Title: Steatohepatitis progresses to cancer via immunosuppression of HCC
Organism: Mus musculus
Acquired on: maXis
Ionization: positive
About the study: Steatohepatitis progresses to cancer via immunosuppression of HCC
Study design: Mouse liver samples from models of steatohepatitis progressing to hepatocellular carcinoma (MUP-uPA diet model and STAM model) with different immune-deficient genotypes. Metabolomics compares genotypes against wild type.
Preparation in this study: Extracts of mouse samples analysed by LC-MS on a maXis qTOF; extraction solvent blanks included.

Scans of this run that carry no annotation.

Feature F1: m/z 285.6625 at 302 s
196.094(17%)
206.114(36%)
215.118(100%)
224.122(87%)
233.129(50%)
242.129(23%)
251.137(38%)
260.143(33%)
263.153(16%)
272.153(40%)

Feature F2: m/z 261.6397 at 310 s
152.074(16%)
160.116(20%)
184.092(20%)
204.086(15%)
205.106(32%)
214.109(87%)
223.116(57%)
232.119(60%)
241.127(100%)
250.131(51%)

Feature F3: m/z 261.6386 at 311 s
165.081(17%)
171.119(16%)
189.088(19%)
212.086(16%)
223.113(63%)
232.123(24%)
241.129(100%)
245.141(15%)
249.136(16%)
250.127(42%)

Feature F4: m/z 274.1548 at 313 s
133.102(21%)
163.105(24%)
181.121(38%)
209.114(28%)
224.123(34%)
227.124(100%)
250.128(46%)
255.158(60%)
272.157(42%)
274.155(24%)

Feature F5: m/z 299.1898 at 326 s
107.083(9%)
110.070(39%)
133.100(6%)
156.079(24%)
163.143(13%)
223.167(8%)
257.138(7%)
278.136(9%)
283.173(25%)
299.190(100%)

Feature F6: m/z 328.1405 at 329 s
202.097(21%)
208.097(23%)
209.106(15%)
238.110(21%)
268.116(85%)
275.123(14%)
298.131(78%)
305.138(19%)
311.294(16%)
328.141(100%)

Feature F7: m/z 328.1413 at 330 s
209.104(17%)
216.121(8%)
238.111(13%)
263.168(9%)
268.121(22%)
275.119(12%)
277.211(13%)
298.131(46%)
299.130(11%)
328.141(100%)

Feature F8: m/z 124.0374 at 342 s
80.050(3%)
84.960(3%)
113.967(4%)
124.038(100%)

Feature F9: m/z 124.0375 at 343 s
78.032(4%)
80.046(3%)
124.038(100%)

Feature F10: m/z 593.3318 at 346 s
124.074(9%)
180.100(94%)
181.104(18%)
301.155(20%)
303.168(100%)
304.174(22%)
343.161(18%)
468.253(22%)
591.319(16%)
593.335(52%)

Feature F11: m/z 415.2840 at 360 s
133.097(22%)
135.113(22%)
201.165(25%)
272.226(29%)
301.211(26%)
397.309(82%)
398.307(31%)
413.261(37%)
413.294(42%)
415.286(100%)

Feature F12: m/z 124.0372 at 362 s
80.052(6%)
107.028(4%)
124.038(100%)

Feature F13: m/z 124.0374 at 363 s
80.049(6%)
113.964(7%)
124.038(100%)

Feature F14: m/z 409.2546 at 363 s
131.085(6%)
265.162(5%)
271.228(6%)
355.260(10%)
373.272(7%)
389.269(7%)
390.273(5%)
391.243(5%)
407.281(9%)
409.257(100%)

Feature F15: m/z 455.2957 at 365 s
147.116(12%)
163.144(12%)
177.127(15%)
266.207(10%)
371.256(11%)
421.252(12%)
439.268(10%)
453.242(17%)
453.277(13%)
455.296(100%)

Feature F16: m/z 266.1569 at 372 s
113.026(37%)
175.149(35%)
195.082(49%)
242.137(100%)
245.132(36%)
246.118(51%)
249.185(42%)
251.138(43%)
254.139(42%)
257.142(58%)

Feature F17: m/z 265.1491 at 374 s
147.117(66%)
171.122(69%)
211.133(69%)
215.045(63%)
215.113(74%)
224.122(76%)
243.122(78%)
245.137(100%)
246.116(69%)
254.139(75%)

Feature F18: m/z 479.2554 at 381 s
131.084(33%)
177.125(20%)
279.228(22%)
300.232(27%)
386.215(21%)
441.325(24%)
461.240(43%)
477.226(22%)
477.317(24%)
479.261(100%)

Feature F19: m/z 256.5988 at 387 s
107.086(20%)
135.078(46%)
170.081(19%)
177.089(15%)
215.111(24%)
224.125(66%)
233.128(100%)
245.094(30%)
245.141(20%)
254.095(19%)

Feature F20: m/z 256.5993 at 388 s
117.067(10%)
186.089(11%)
203.099(16%)
207.114(11%)
211.159(17%)
215.119(13%)
224.122(87%)
225.118(9%)
233.126(100%)
245.116(20%)

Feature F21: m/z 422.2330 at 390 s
95.084(24%)
147.118(24%)
157.101(29%)
159.114(32%)
384.300(67%)
402.303(54%)
403.329(25%)
404.227(26%)
405.256(29%)
422.235(100%)

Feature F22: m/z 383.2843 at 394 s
161.126(21%)
199.142(21%)
203.178(19%)
213.160(19%)
275.202(19%)
293.210(100%)
329.242(41%)
365.267(25%)
367.247(58%)
381.273(22%)

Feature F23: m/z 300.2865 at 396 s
81.071(10%)
85.099(9%)
133.083(10%)
135.079(11%)
147.063(13%)
165.070(12%)
180.188(12%)
253.199(22%)
282.278(52%)
300.290(100%)

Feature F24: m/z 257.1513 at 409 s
93.069(33%)
177.087(20%)
216.136(22%)
225.134(90%)
233.123(64%)
234.137(100%)
237.136(19%)
239.099(18%)
239.151(19%)
246.145(66%)

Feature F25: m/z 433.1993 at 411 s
119.084(5%)
135.080(4%)
195.142(3%)
305.247(3%)
307.260(4%)
323.196(7%)
369.236(13%)
370.236(3%)
415.204(3%)
433.198(100%)

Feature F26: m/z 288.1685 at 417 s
151.064(10%)
217.095(7%)
243.129(8%)
255.143(8%)
268.265(15%)
270.209(8%)
271.984(8%)
276.052(8%)
276.148(13%)
286.270(100%)

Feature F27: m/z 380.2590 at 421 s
117.070(27%)
137.057(27%)
157.101(22%)
171.117(21%)
173.129(36%)
261.107(27%)
340.112(25%)
363.236(52%)
378.235(38%)
380.254(100%)

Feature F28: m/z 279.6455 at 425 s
104.106(12%)
124.996(26%)
162.946(12%)
166.063(11%)
172.950(11%)
180.956(21%)
181.019(12%)
184.072(77%)
240.100(100%)
250.110(10%)

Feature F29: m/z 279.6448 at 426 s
86.095(27%)
124.996(48%)
180.954(30%)
181.023(31%)
184.072(80%)
185.079(35%)
224.110(18%)
240.099(100%)
241.090(20%)
258.039(20%)

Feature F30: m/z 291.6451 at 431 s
124.997(60%)
149.098(72%)
151.037(62%)
184.073(87%)
195.067(70%)
228.977(68%)
240.094(100%)
250.106(74%)
251.130(66%)
278.166(64%)

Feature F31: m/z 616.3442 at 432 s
159.116(10%)
207.003(10%)
286.067(69%)
313.268(10%)
382.276(8%)
596.339(9%)
597.403(11%)
613.376(12%)
614.383(10%)
616.349(100%)

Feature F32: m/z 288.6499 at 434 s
86.096(33%)
91.056(36%)
125.000(59%)
136.933(28%)
166.998(40%)
181.024(33%)
184.070(63%)
240.098(100%)
256.005(34%)
287.136(33%)

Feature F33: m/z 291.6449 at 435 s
104.104(75%)
124.995(22%)
131.001(21%)
136.931(54%)
180.955(41%)
184.071(100%)
198.962(30%)
210.965(22%)
240.093(32%)
253.097(31%)

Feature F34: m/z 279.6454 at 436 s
104.107(61%)
107.083(56%)
145.107(48%)
162.947(100%)
166.056(51%)
184.072(66%)
228.973(71%)
240.097(71%)
241.102(67%)
271.145(48%)

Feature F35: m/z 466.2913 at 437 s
104.106(68%)
124.999(13%)
184.071(53%)
294.276(7%)
325.270(88%)
326.276(28%)
448.284(17%)
449.282(9%)
463.279(7%)
466.293(100%)

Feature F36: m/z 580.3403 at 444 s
137.130(14%)
179.047(63%)
233.052(21%)
308.091(31%)
323.193(13%)
451.300(15%)
543.391(15%)
577.391(19%)
578.398(13%)
580.345(100%)

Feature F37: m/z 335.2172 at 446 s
102.086(9%)
193.130(12%)
204.183(10%)
273.211(12%)
283.259(12%)
288.146(10%)
301.208(13%)
307.198(11%)
312.674(10%)
335.219(100%)

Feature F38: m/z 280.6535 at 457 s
86.095(31%)
104.104(17%)
125.000(34%)
136.931(16%)
172.949(17%)
180.959(19%)
181.022(17%)
184.074(100%)
240.096(76%)
241.099(24%)

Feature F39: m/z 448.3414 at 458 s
85.027(8%)
144.102(4%)
157.022(3%)
165.092(5%)
184.072(5%)
385.308(3%)
433.289(4%)
445.323(5%)
446.283(3%)
448.341(100%)

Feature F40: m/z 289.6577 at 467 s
166.059(27%)
184.071(69%)
187.105(19%)
196.927(23%)
214.936(28%)
240.096(100%)
254.957(19%)
256.011(34%)
270.967(21%)
279.271(21%)

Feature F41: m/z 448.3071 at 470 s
134.026(100%)
135.028(6%)
136.018(4%)
179.036(6%)
192.066(4%)
210.077(12%)
313.271(14%)
445.369(7%)
446.373(5%)
448.306(82%)

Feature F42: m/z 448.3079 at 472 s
88.019(9%)
134.025(94%)
135.030(9%)
161.131(8%)
210.078(8%)
313.276(13%)
445.372(30%)
446.338(10%)
446.382(16%)
448.308(100%)

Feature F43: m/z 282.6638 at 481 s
97.100(60%)
111.115(100%)
121.097(58%)
123.113(51%)
151.111(65%)
165.126(59%)
184.068(99%)
245.225(91%)
257.252(58%)
263.236(67%)

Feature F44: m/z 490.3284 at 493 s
155.007(8%)
318.312(25%)
319.315(8%)
336.329(12%)
339.285(9%)
377.267(4%)
472.312(9%)
487.317(4%)
487.374(5%)
490.330(100%)

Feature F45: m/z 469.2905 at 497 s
83.084(6%)
95.082(6%)
98.984(21%)
155.009(100%)
173.019(26%)
229.044(70%)
297.277(8%)
395.252(16%)
428.211(38%)
469.294(93%)

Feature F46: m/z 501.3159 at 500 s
195.001(8%)
327.285(18%)
328.290(4%)
341.303(7%)
443.257(5%)
461.263(49%)
462.267(6%)
499.297(9%)
499.339(10%)
501.316(100%)

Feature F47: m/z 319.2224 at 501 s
111.121(4%)
112.028(10%)
149.016(8%)
184.075(4%)
211.207(6%)
217.124(8%)
273.185(5%)
285.245(4%)
303.183(6%)
319.223(100%)

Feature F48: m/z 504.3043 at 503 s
341.303(18%)
361.272(11%)
367.319(19%)
381.294(5%)
443.251(10%)
461.261(45%)
462.260(12%)
501.319(100%)
502.318(36%)
504.308(66%)

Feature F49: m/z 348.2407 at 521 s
112.028(25%)
223.046(13%)
230.133(17%)
237.220(16%)
293.176(10%)
311.188(23%)
311.256(13%)
329.195(10%)
329.265(9%)
348.240(100%)

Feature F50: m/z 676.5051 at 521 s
230.134(7%)
348.241(22%)
348.742(11%)
351.248(100%)
352.252(15%)
512.371(18%)
512.874(11%)

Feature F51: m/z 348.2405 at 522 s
112.028(25%)
131.000(8%)
149.012(6%)
223.044(16%)
230.133(15%)
293.189(5%)
311.191(32%)
329.199(13%)
346.275(6%)
348.241(100%)

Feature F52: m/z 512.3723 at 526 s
223.047(5%)
230.133(11%)
293.178(9%)
311.186(22%)
329.198(9%)
348.240(100%)
348.742(45%)
349.243(8%)
510.391(16%)
512.372(15%)

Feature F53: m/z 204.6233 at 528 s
98.977(5%)
121.104(5%)
130.999(38%)
135.115(7%)
149.009(44%)
167.019(13%)
183.899(4%)
193.114(100%)
202.120(5%)

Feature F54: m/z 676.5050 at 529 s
230.134(4%)
311.187(5%)
348.240(22%)
348.744(9%)
351.248(100%)
352.251(13%)
512.373(16%)
512.872(6%)

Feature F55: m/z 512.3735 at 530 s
223.047(8%)
230.130(10%)
293.178(9%)
311.188(21%)
341.305(10%)
348.240(100%)
348.742(43%)
349.243(7%)
510.391(20%)
512.371(23%)

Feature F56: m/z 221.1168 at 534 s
79.049(9%)
130.999(29%)
134.046(11%)
149.011(20%)
167.021(35%)
175.096(15%)
181.088(11%)
211.064(13%)
211.874(13%)
221.118(100%)

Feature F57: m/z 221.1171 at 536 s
86.976(5%)
131.002(13%)
135.081(8%)
149.012(21%)
166.088(4%)
167.022(9%)
175.092(7%)
202.116(5%)
205.154(4%)
221.117(100%)

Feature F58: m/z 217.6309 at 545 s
81.067(6%)
95.086(15%)
119.087(8%)
131.000(39%)
149.011(32%)
167.023(26%)
192.117(7%)
197.117(86%)
198.118(7%)
206.123(100%)

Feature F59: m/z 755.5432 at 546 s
184.071(54%)
377.264(33%)
378.268(6%)
386.259(7%)
398.758(5%)
401.265(100%)
402.270(23%)
403.272(6%)
575.397(8%)
575.896(6%)

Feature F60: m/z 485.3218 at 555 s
143.086(4%)
148.996(5%)
163.071(4%)
339.283(12%)
340.290(5%)
374.250(4%)
471.345(5%)
482.355(5%)
483.310(49%)
485.325(100%)
